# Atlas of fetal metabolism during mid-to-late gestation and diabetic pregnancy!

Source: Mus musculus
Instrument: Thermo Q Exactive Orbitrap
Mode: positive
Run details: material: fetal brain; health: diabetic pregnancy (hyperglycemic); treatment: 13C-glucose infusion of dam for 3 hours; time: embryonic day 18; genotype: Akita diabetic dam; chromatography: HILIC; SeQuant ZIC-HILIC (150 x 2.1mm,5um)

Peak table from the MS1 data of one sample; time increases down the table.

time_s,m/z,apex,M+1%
106,326.232,8.9e4,-
106,520.339,8.4e4,-
106,518.320,6.4e4,-
109,244.191,1.7e5,-
109,272.258,1.7e5,-
109,300.289,1.5e5,-
109,109.101,1.4e5,-
109,155.106,1.4e5,-
109,166.144,1.4e5,-
109,210.149,1.3e5,-
109,432.280,1.3e5,-
109,266.205,1.2e5,-
109,257.149,7.3e4,-
109,383.217,6.9e4,-
112,245.186,1.5e5,-
112,230.285,1.5e5,-
112,91.286,1.3e5,-
112,230.156,1.3e5,-
112,224.164,1.2e5,-
112,230.341,9.7e4,-
112,204.069,8.8e4,-
112,180.102,8.5e4,-
112,258.169,5.9e4,-
115,292.211,1.4e5,-
115,230.175,1.3e5,-
115,193.143,1.2e5,-
115,186.112,1.1e5,-
115,274.274,8.6e4,-
118,238.120,2.0e5,-
118,246.242,1.5e5,-
118,196.097,1.4e5,-
118,236.166,1.4e5,-
118,167.106,1.3e5,-
118,158.117,1.1e5,-
118,198.149,1.1e5,-
118,221.170,1.1e5,-
118,121.101,1.0e5,-
118,185.117,9.2e4,-
118,217.159,8.6e4,-
118,313.175,7.8e4,-
118,189.113,6.5e4,-
118,330.169,5.0e4,-
118,183.102,3.8e4,-
121,310.221,1.7e5,-
121,192.177,1.7e5,-
121,212.149,1.6e5,-
121,201.127,1.4e5,-
121,192.143,1.2e5,-
121,143.107,1.1e5,-
121,229.154,9.6e4,-
121,238.107,7.6e4,-
121,228.123,7.2e4,-
121,172.097,6.3e4,-
121,233.128,5.4e4,-
124,162.058,2.0e5,-
124,86.061,8.6e4,-
124,376.341,6.5e4,-
124,275.105,5.0e4,-
124,452.383,4.3e4,-
127,146.117,1.5e5,-
127,260.185,1.3e5,-
127,212.176,1.2e5,-
127,212.061,1.2e5,-
127,112.087,6.8e4,-
127,164.067,6.1e4,-
127,222.079,4.8e4,-
127,154.044,3.8e4,-
130,151.096,8.7e4,-
130,168.123,6.7e4,-
130,197.093,6.1e4,-
130,382.200,6.1e4,-
130,156.102,5.5e4,-
130,209.069,5.0e4,-
130,462.297,4.8e4,-
130,283.152,4.1e4,-
130,157.086,3.6e4,-
130,253.083,3.0e4,-
134,250.051,2.0e5,-
134,173.128,1.1e5,-
134,212.127,1.1e5,-
134,212.014,1.1e5,-
134,130.086,9.1e4,-
134,213.094,6.5e4,-
134,251.102,6.3e4,-
134,177.032,4.6e4,-
134,172.060,2.5e4,-
137,208.154,1.4e5,-
137,445.164,6.4e4,-
137,180.065,6.2e4,-
137,134.081,4.5e4,-
137,329.004,2.7e4,-
137,171.120,2.6e4,-
137,230.102,2.6e4,-
137,203.127,2.0e4,-
140,509.184,7.5e4,30
140,136.062,7.2e4,-
140,132.102,5.2e4,-
140,579.368,4.6e4,-
140,332.331,4.0e4,-
140,202.053,1.9e4,-
